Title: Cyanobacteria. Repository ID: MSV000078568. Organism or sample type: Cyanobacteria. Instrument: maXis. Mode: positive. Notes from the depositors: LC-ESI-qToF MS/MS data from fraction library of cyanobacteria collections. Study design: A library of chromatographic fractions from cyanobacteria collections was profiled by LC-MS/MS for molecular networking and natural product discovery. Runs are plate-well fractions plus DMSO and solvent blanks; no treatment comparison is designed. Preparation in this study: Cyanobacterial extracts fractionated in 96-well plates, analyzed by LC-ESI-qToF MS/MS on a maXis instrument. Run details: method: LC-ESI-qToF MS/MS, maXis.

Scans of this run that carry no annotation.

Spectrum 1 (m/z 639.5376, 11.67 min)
569.3084 999
637.3644 660
283.2650 616
430.9025 538
637.4390 530
469.9297 478
570.3141 460
636.7284 434
482.2552 426
186.0929 400
284.2687 400
245.1081 391
432.9144 391
634.6163 391
637.2786 391
282.3352 382
574.4929 382
352.8440 373
573.9732 373
636.4391 373
108.0804 365
251.8262 365
265.9613 365
226.9492 356
243.9385 356
122.0961 339
407.1788 339
507.1487 339

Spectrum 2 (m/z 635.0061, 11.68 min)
226.9503 999
430.9155 735
158.9630 520
362.9281 477
401.9290 253
294.9391 146
633.4188 142
569.3083 141
295.9423 128
363.9394 122
498.9056 122
431.9164 118
350.9367 115
570.3136 115
129.9875 111
271.0756 96
227.9507 92
373.1773 92
393.2196 92
315.1883 91
436.9540 91
405.2017 89
633.3414 89
396.2319 87
618.5390 87
353.0571 85
500.9696 85
534.3807 85

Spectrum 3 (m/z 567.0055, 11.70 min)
362.9263 999
226.9511 698
158.9627 557
430.9143 416
265.9626 345
129.9853 343
565.3274 303
523.5818 199
294.9377 188
564.6091 167
298.3538 149
433.1029 149
268.2592 141
268.3113 141
510.5588 141
485.2884 136
227.9518 133
296.9463 133
548.3291 125
156.9886 123
161.1380 123
431.9350 123
142.9426 120
198.0878 120
227.9828 120
564.4924 120
284.2922 115
295.9370 112

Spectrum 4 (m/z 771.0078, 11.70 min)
226.9520 999
498.8997 383
566.8898 374
430.9110 361
634.8710 296
702.8629 264
362.9251 253
158.9626 141
499.8969 139
767.5299 132
769.4722 126
227.9541 105
432.9042 93
401.9482 89
495.2275 89
739.2759 89
461.8814 87
601.4819 87
635.4240 85
764.3994 85
767.4535 80
605.9034 78
120.9841 77
283.1685 77
706.3939 77
439.2740 75
437.1997 73
714.3914 73

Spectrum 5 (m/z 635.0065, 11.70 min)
362.9268 999
226.9502 974
158.9637 493
430.9147 488
569.3089 236
633.4468 213
357.1481 139
294.0083 127
507.2104 123
311.2936 120
407.2031 116
502.9041 116
222.1975 113
129.9853 111
362.7237 111
598.8934 109
632.8135 104
181.9418 102
227.9617 102
279.1548 102
570.2993 99
575.4284 99
431.9160 95
465.2187 95
519.2141 92
552.9422 92
583.9270 92
165.0167 90

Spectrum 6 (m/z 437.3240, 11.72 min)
300.9627 999
406.6995 839
435.1854 786
284.2914 772
113.0583 759
305.1576 733
165.0125 719
276.3144 706
435.2944 693
434.3058 666
121.1007 653
149.0303 613
171.0607 613
335.6656 613
371.1609 599
378.4680 599
252.8803 586
276.1226 573
374.4144 546
370.8653 519
395.3594 519
301.1751 506
416.1760 506
424.0226 506
435.2487 506
285.2968 480
173.1359 466
269.1021 466

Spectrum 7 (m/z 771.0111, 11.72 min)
226.9522 999
634.8824 419
362.9245 367
430.9116 305
227.9583 143
498.9062 114
158.9633 112
566.9047 112
702.8770 93
271.1296 91
193.1271 81
500.9810 81
160.9633 76
270.9822 76
750.1942 76
762.0507 76
265.9567 75
202.9633 73
711.8128 73
769.4581 73
469.9389 71
499.8932 71
292.9667 68
640.8962 68
247.0010 67
363.9431 67
388.9721 65
605.2828 65

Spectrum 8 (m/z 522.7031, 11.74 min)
520.5757 999
270.3138 648
522.6992 511
433.2054 506
270.2773 405
122.1024 399
184.8902 393
388.8484 393
454.5417 381
158.9585 375
519.3477 375
310.8992 345
455.2777 333
295.7530 315
520.3580 309
254.8813 297
518.8234 297
251.1655 286
458.9558 286
271.1252 280
453.3250 280
485.8179 274
478.2255 268
493.8195 268
507.0437 268
316.8709 262
441.1809 262
475.0283 262

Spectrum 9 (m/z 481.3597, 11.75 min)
441.2986 999
479.2592 700
242.9281 460
478.7903 460
442.3024 408
478.2799 408
179.0693 350
280.9915 350
310.3521 350
283.3178 343
220.8249 335
349.1896 335
226.9637 328
347.1745 328
244.0645 306
331.0958 306
436.4833 299
437.2277 299
302.9722 292
422.1161 292
479.7881 292
199.1029 284
274.1362 284
327.8705 284
228.2849 270
314.0719 270
394.1702 270
254.2843 263

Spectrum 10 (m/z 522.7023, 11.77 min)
520.5757 999
270.3172 530
271.3139 388
184.0773 344
271.2902 322
282.3109 322
519.3068 317
251.0516 306
320.8631 306
388.8522 306
444.6978 300
518.3104 300
203.0654 273
520.2783 273
473.4025 267
226.9483 262
328.2014 262
150.1278 257
380.9961 251
133.0941 246
270.2784 246
490.3140 246
184.8885 240
299.3503 235
489.3276 235
520.3339 235
282.8218 229
397.1815 229

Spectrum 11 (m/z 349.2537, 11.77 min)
347.1685 999
157.0817 770
239.0357 699
333.2965 571
331.1278 542
347.1190 414

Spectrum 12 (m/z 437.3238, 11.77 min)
185.8986 999
434.7424 948
229.0608 827
186.2271 810
226.9516 741
243.1261 741
434.2814 741
369.0436 724
369.1621 724
431.7853 724
162.0558 707
376.3497 707
128.9581 689
284.2894 689
363.1615 689
434.2172 689
389.1291 655
435.2178 655
252.8739 638
259.0016 638
435.3857 638
184.8891 620
190.0644 620
270.2686 620
435.3110 620
435.2748 517

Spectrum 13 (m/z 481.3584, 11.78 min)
441.2996 999
283.3307 269
442.2984 269
185.2400 252
467.6707 248
149.0303 234
243.1292 234
478.7817 234
255.2844 213
158.9642 208
226.9546 204
349.1927 200
478.5205 200
256.2582 195
115.1070 191
157.0867 187
210.1120 187
335.2610 187
382.2555 187
413.2625 187
348.9548 182
478.3263 178
464.5219 169
478.2159 165
247.2137 156
258.2792 156
174.9367 152
319.3261 152

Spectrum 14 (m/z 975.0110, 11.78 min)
226.9503 999
838.8385 451
362.9276 361
702.8762 214
764.5591 193
158.9654 170
906.8249 168
761.4863 162
430.9155 157
265.9614 136
770.8469 130
609.5541 122
839.8356 120
634.8687 113
736.8364 109
503.2415 107
218.9215 105
562.4888 105
566.8664 105
227.9509 103
253.0765 103
439.1554 103
298.8642 99
499.8949 99
394.0588 94
538.6003 94
728.7838 94
748.9031 94

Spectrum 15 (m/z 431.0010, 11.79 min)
226.9510 999
429.3170 301
158.9628 114
228.9603 99
294.9391 86
184.8871 84
415.2595 79
362.9245 76
429.2482 75
227.9547 71
383.9988 58
386.2597 58
90.9771 56
127.1451 55
383.4064 55
416.2498 51
265.9636 50
387.3320 50
429.3748 50
177.1245 48
133.0855 47
311.3572 47
205.1169 46
292.9644 46
326.0086 46
159.9621 45
262.1386 45
375.2065 43

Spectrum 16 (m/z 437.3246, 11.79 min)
320.8589 999
402.7630 683
256.1075 658
435.2172 645
349.1728 595
231.1062 569
214.2530 556
253.8739 556
434.2871 556
265.9572 519
269.3034 519
273.1012 519
300.9620 506
367.1182 481
369.1721 468
381.0800 468
78.0660 455
287.1505 455
301.1653 455
435.2897 455
321.8615 443
184.8847 430

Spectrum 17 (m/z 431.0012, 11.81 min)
226.9511 999
158.9628 170
429.3153 107
227.9527 52
429.1716 45
362.9206 44
228.9568 40

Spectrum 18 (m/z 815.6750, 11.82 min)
430.9100 999
362.9155 930
226.9538 691
536.2801 606
543.9631 572
797.9943 538
314.1228 504
813.6892 452
813.4868 444
265.9667 427
200.9604 410
744.3110 401
107.9626 384
158.9633 384
150.1223 375
151.1284 375
408.9841 375
510.3210 375
537.9041 375
583.8746 375
608.8589 375
609.9247 375
294.9338 367
407.8461 359
811.5527 359
438.4990 350
477.6917 350
271.1284 341

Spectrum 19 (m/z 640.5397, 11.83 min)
155.0683 999
570.3187 999
638.6646 983
638.7113 888
298.1822 872
637.3853 841
372.1561 824
550.8298 793
630.4786 793
609.3893 777
504.9100 761
638.3937 746
170.0725 729
171.0626 714
336.9339 714
571.3068 714
638.6165 714
200.8617 698
243.9448 698
265.9563 698
322.8795 682
132.9880 666
214.9495 666
432.9004 666
376.2013 650
436.9464 650
174.1945 634
199.0920 634

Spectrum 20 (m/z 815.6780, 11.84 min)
226.9514 999
813.5607 411
150.1313 313
265.9614 298
472.9292 290
534.2665 256
535.2821 245
802.4590 226
158.9657 222
689.4431 215
767.6226 207
176.0352 204
386.3030 204
665.7838 200
355.2823 192
813.2496 188
536.2853 185
608.8705 185
216.9293 177
379.3499 177
510.8477 177
135.0035 173
271.1287 170
788.8429 170
274.2172 166
287.0732 166
477.2576 166
294.9485 162

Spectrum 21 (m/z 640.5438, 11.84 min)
226.9504 999
265.9623 999
283.2582 801
637.4131 729
566.8938 593
332.3662 583
158.9658 531
507.8076 520
571.3939 520
284.2918 510
365.9679 510
575.4055 510
598.4954 510
620.6804 500
637.1218 500
638.6879 500
129.9856 489
282.3225 479
115.1130 458
575.2244 458
197.9725 447
554.3198 447
569.3120 447
459.3074 437
513.2623 437
201.1045 427
309.2089 427
435.8661 427

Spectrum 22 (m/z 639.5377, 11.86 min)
226.9522 999
569.3135 925
570.3151 889
265.9635 841
401.9446 816
463.7701 767
122.1009 743
636.4238 718
481.5444 694
283.2675 633
299.1798 633
573.5838 609
256.1650 597
469.9826 585
347.1681 572
173.1485 560
431.9190 560
553.2926 560
590.8967 560
291.8871 548
515.9015 548
520.5670 548
550.6390 548
161.0183 536
515.2825 536
575.5107 536
636.6537 536
241.0418 524

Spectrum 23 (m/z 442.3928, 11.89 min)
439.5049 999
440.5156 999
377.1908 624
422.2043 604
156.9891 593
173.0727 583
296.3268 573
440.0012 573
335.9893 562
214.1193 531
384.3894 489
439.2430 479
158.9623 468
376.2677 468
406.7186 468
253.0696 458
287.0767 448
438.4916 448
440.2680 448
423.2598 437
236.9845 427
281.0904 427
315.1611 416
316.1545 416
439.3026 416
265.9489 406
316.1085 406
266.9677 396

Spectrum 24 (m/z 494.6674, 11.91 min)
226.9510 999
362.9297 232
430.9133 206
242.2848 201
270.3164 192
158.9626 172
455.3123 170
492.2945 170
489.7962 166
456.3200 128
242.2604 122
196.8858 119
463.2733 119
492.8156 119
253.0756 111
493.0983 111
272.3225 108
294.9391 108
198.2310 106
271.3184 104
363.7785 104
371.1629 104
439.3081 104
222.2483 102
382.8028 102
268.2940 99
327.1881 99
375.0833 99

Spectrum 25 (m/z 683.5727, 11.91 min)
226.9493 999
158.9630 952
613.3478 570
681.4539 554
681.4026 460
244.9810 398
494.5555 398
566.9599 382
250.1844 367
342.9949 359
379.9313 359
565.2934 359
605.9171 359
286.0625 351
397.2712 343
151.1261 336
522.6073 336
617.9665 336
315.2278 328
549.7894 328
599.2451 320
139.8481 312
287.1539 312
299.2244 312
471.9602 312
664.5416 312
681.6386 312
265.9571 304

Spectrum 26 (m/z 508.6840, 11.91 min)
256.2975 999
243.1221 616
207.1367 466
441.2933 466
443.0780 458
463.0161 424
372.1655 416
300.2958 408
293.1811 391
129.9946 383
421.2127 383
464.2655 383
127.1453 374
464.5146 366
155.0651 358
270.9713 358
375.9354 358
180.2070 350
315.1466 350
468.9435 341
128.0689 333
219.2329 333
442.2888 333
469.7970 333
477.2443 333
481.3042 333
506.1721 333
183.1626 325

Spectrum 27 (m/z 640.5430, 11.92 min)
226.9516 999
283.2673 624
637.4427 523
570.3218 503
122.1008 490
638.4246 449
571.3128 442
575.5036 423
569.3204 369
284.2749 355
407.1877 355
486.9299 355
147.0277 349
108.0806 342
156.9889 342
171.0575 329
455.9233 322
265.9572 315
287.1506 315
468.2845 315
486.2803 315
551.3663 315
579.3691 315
200.9588 308
567.4196 308
637.4102 308
303.8440 302
577.3928 302

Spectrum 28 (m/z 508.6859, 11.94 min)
438.2413 999
442.3000 777
469.3296 715
242.2534 666
441.3012 592
435.2291 580
226.9544 567
256.2909 543
506.3629 543
174.9407 531
279.2274 531
425.1348 531
170.9945 518
347.1334 518
504.5109 518
186.0846 506
200.9486 506
265.9563 506
270.3088 506
304.1101 506
381.1915 506
294.9331 493
371.2307 493
506.5588 493
243.1275 481
331.1581 481
441.2465 481

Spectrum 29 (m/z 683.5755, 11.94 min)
681.4182 999
613.3385 929
270.0868 846
680.4634 804
255.0125 791
362.9301 791
598.4056 763
283.2617 707
446.9129 694
499.7801 694
413.2920 680
273.1431 666
236.0960 652
392.8168 652
550.5996 624
347.1001 610
390.2301 610
566.8947 610
270.3125 583
447.9120 583
252.8817 569
342.0547 569
158.9649 555
166.0148 555
243.9473 555
363.2424 555
379.9222 555
294.9331 541

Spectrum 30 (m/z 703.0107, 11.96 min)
226.9513 999
430.9128 906
362.9251 439
498.8942 403
566.8872 385
158.9624 298
294.9366 186
567.8849 155
431.9137 149
634.8671 145
699.3846 145
701.3989 132
362.9681 130
401.9367 126
243.9527 124
266.9785 124
564.4968 116
98.1065 112
636.8760 110
155.1434 101
537.9067 97
615.2645 95
122.0956 91
159.9660 91
563.8239 91
90.9763 89
426.8992 89
699.7426 89

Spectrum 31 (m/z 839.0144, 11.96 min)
226.9518 999
566.8876 332
702.8544 298
362.9236 231
430.9112 203
771.4916 159
158.9629 138
770.8551 131
227.9536 126
498.9020 120
634.8743 115
364.9230 97
264.9342 90
470.9417 88
178.8594 87
183.1183 87
401.9364 87
308.9967 82
228.9560 80
364.7520 80
605.8882 79
359.0288 77
227.0122 75
238.1603 75
613.3559 74
364.0911 70
415.2831 70
634.4129 70

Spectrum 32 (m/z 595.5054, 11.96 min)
525.2864 999
509.2732 749
226.9508 709
593.4396 669
433.0882 619
158.9610 549
352.2484 549
313.2364 539
469.2361 539
550.7331 529
420.9221 509
593.3338 509
245.1008 500
525.8291 500
264.2674 480
408.4587 480
420.7956 470
461.9047 460
256.9631 440
384.3551 440
171.0615 430
190.0898 430
282.3140 430
516.5081 420
592.4799 410
296.3244 400
401.9700 400
392.9535 390

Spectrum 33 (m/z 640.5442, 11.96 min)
574.5112 999
569.3198 642
638.2242 585
226.9505 564
402.9600 557
283.2603 549
218.0809 485
236.9918 428
507.1136 428
622.5311 350
90.9764 343
342.0314 335
430.9253 335
422.1150 328
555.2296 328
636.9263 328
265.9630 314
554.2992 314
638.4072 314
637.5793 307
637.7733 307
560.7994 300
592.2959 293
122.0953 285
391.9207 285
422.8389 285
436.9603 285
267.9645 278

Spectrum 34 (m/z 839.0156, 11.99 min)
226.9498 999
566.8856 538
634.8810 213
702.8577 197
265.9609 159
430.8999 149
362.9261 125
773.4839 117
473.8606 102
432.9182 93
466.9643 91
635.8568 90
770.8342 90
268.9717 85
291.1850 85
221.9678 83
469.9315 83
500.5256 78
503.9146 78
567.8954 78
158.9685 77
167.0103 77
772.5417 75
245.0009 74
294.9328 72
768.5428 72
113.0951 70
217.1122 70

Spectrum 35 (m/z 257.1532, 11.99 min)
239.1478 999
188.0050 959
158.0941 940
255.1322 920
189.9745 842
197.1105 823
255.1805 685

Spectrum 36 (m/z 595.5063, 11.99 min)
525.2887 999
226.9553 809
227.9495 689
258.1444 594
593.4894 560
252.8775 500
362.9250 500
404.9393 482
173.0764 439
320.8640 430
507.3239 430
257.0905 422
458.8475 396
509.8278 396
282.3075 388
513.2570 388
562.3646 379
393.2175 370
510.5513 370
227.2579 362
520.5856 362
592.4408 362
255.9337 353
459.9436 353
592.3730 353
203.1283 345
255.2816 345
321.8527 345

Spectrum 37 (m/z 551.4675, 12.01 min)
549.5981 999
481.2713 900
534.5200 811
465.2417 791
549.3391 771
482.3031 722
278.2862 712
549.4749 643
282.3104 613
543.4102 594
548.5607 584
519.3406 564
483.2781 544
265.9680 534
470.2359 534
285.3085 524
503.2448 524
268.2589 504
438.2144 475
143.0876 465
265.2737 465
283.3156 465
295.6822 465
158.9591 455
279.2948 455
264.2233 445
264.2686 445
505.2356 435

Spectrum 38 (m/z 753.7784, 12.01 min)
226.9489 999
751.5312 578
430.9092 536
362.9179 494
751.4670 421
709.3768 409
751.6108 409
683.4435 391
321.2043 361
265.9626 349
158.9654 337
568.9122 319
242.9199 313
431.9108 307
683.4928 307
219.0674 301
305.2043 295
350.9962 295
679.0264 295
705.4682 289
344.2075 283
158.9843 277
689.5143 277
702.8704 277
720.4879 277
312.2912 271
502.8774 271
566.8932 271

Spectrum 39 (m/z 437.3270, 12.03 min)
434.2939 999
435.2219 988
320.8573 856
371.1604 746
433.1988 626
329.1534 593
74.9956 560
149.0200 549
226.9547 549
315.1501 549
265.9637 538
434.3716 538
434.2514 527
301.1613 505
425.0664 505
188.9926 483
299.0833 483
433.1574 483
253.0692 472
242.2573 461
369.2563 461
216.1298 450
298.0553 450
408.3730 450
314.2570 439
243.9512 428
432.2634 428
321.8580 417

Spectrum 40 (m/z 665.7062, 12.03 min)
226.9505 999
362.9290 838
430.9214 549
663.4709 459
158.9640 408
663.5414 255
499.9330 238
284.2682 234
566.8868 234
453.2378 230
294.9330 217
112.0804 213
498.9591 213
594.9226 213
245.1273 208
662.7704 208
399.1692 200
594.3840 200
324.8922 196
400.2154 196
418.1820 196
469.9307 196
663.6902 196
148.9763 187
624.8361 187
535.4443 179
623.9262 179
661.9332 179

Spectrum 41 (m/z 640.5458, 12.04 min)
637.4366 999
123.0988 981
271.2007 928
305.1355 892
336.1639 892
225.0185 874
284.2648 874
197.9823 839
390.0545 839
226.9550 820
413.2326 820
469.9315 820
591.2931 820
173.0698 803
269.0749 803
593.6275 785
271.1467 767
437.2419 767
574.0411 767
473.2275 749
569.3199 749
277.0879 732
602.9574 732
605.8828 732
637.3472 732
401.9391 713
553.2957 713
575.5145 713

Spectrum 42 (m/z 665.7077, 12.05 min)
226.9496 999
362.9256 731
663.4377 414
158.9651 381
663.5564 361
662.7529 273
430.9108 268
294.9419 207
311.2948 185
283.2667 179
662.4312 171
338.3364 143
595.3654 143
627.4170 141
661.4948 141
297.3431 135
300.1977 135
365.0339 132
601.1577 132
265.9611 130
487.2523 130
625.9077 130
122.9283 124
375.2124 119
540.6616 119
304.2657 116
602.4171 116
269.9948 113

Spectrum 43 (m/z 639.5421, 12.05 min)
226.9518 999
569.3167 946
283.2622 736
637.4755 652
606.8842 620
362.9211 599
353.1682 589
591.2708 589
129.9894 578
637.3671 568
227.9579 547
402.9287 547
243.1240 526
284.2644 505
108.0801 494
303.1491 494
474.2169 494
636.6235 484
170.0873 473
200.9623 473
283.1206 473
503.3442 473
566.3080 473
228.9594 463
300.9739 463
128.9547 442
363.2379 431
569.3732 431

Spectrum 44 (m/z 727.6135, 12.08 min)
262.2526 999
727.6116 868
685.4382 806
226.9480 771
686.4258 771
725.4564 561
158.9677 552
336.9339 544
546.6088 535
146.0681 517
626.8484 509
687.4442 491
547.5202 474
267.0600 465
658.4150 456
149.0969 430
659.3773 430
252.8784 421
404.8358 421
171.0669 412
330.1296 412
441.3012 412
573.8138 412
243.1207 403
295.1665 395
663.4506 395
725.5670 395
306.1252 386

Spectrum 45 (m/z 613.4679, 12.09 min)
611.3423 999
610.3542 814
566.8949 768
156.0842 753
254.2752 753
578.3459 753
283.3112 738
507.7953 738
521.5887 738
122.1045 707
573.3229 707
265.9653 691
431.9465 691
611.8840 691
252.8779 676
415.2592 661
569.0620 661
423.9365 645
311.9350 630
394.3474 630
550.2574 630
283.2543 615
355.0632 615
489.0632 615
611.1655 615
183.0565 600
276.2688 600
458.1240 600

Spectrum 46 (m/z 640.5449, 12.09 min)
283.2596 999
265.9581 825
569.3152 658
570.2968 649
638.5379 574
311.3075 558
575.2684 466
162.9953 433
363.9471 408
606.3887 400
129.9900 391
287.1470 383
290.1880 383
427.2450 383
583.3524 383
636.6552 383
172.1121 375
437.8720 375
543.3201 375
243.1145 366
301.1221 366
607.3788 366
226.9557 358
362.9312 358
501.9207 358
598.4089 358
158.9583 350
371.1607 350

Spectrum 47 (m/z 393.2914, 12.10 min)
158.9713 999
226.9467 915
289.1487 722
211.0978 707
322.7459 694
284.3233 652
284.2936 624
390.2727 569
199.0994 555
189.0820 513
370.9043 513
391.2679 513
265.9708 500
391.1847 500
390.3788 485

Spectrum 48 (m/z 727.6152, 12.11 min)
685.4385 999
430.9174 932
708.5739 820
158.9604 763
546.5286 730
226.9501 696
320.8600 629
249.9251 617
617.4228 595
148.0904 573
255.0407 573
292.9404 573
151.9704 561
265.9656 528
300.9041 516
724.6312 516
414.3275 505
702.8686 505
309.2562 483
455.8403 472
489.1517 472
349.2046 460
696.4213 460
187.1117 449
252.8685 449
321.2606 449
385.9060 449
454.8382 449

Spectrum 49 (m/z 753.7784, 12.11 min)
226.9527 999
430.9201 617
158.9663 572
749.5634 458
751.4861 452
265.9551 369
199.0713 363
469.9284 356
453.2440 350
751.6435 350
218.1196 344
750.5726 318
129.9871 312
201.0498 312
272.2194 305
174.9325 299
455.9677 299
589.2936 293
242.9317 286
568.3745 280
459.9362 267
549.3015 261
337.1371 254
351.2452 254
362.9157 254
447.9138 254
537.5663 254
243.9407 248

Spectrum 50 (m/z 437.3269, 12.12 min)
165.0106 999
434.2901 806
435.1815 791
233.0992 716
286.3112 701
184.8873 686
158.9834 671
399.2178 671
400.1606 656
300.9628 612
434.1900 596
435.3683 596
249.0947 567
320.3545 552
321.8556 552
435.2179 552
331.1602 537
393.2056 537
435.3033 477

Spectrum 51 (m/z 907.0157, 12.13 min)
226.9484 999
362.9236 341
430.9118 238
634.8732 186
903.5589 186
702.8578 115
498.8979 102
904.6235 102
904.5733 97
838.8320 96
265.9566 88
431.9152 86
566.8878 77
770.8513 77
390.2756 73
605.8977 72
866.9285 69
227.9573 66
401.9190 66
486.2985 65
158.9584 63
401.9537 63
523.6044 63
537.9012 63
348.1373 61
772.8403 60
771.4636 59
437.8754 57
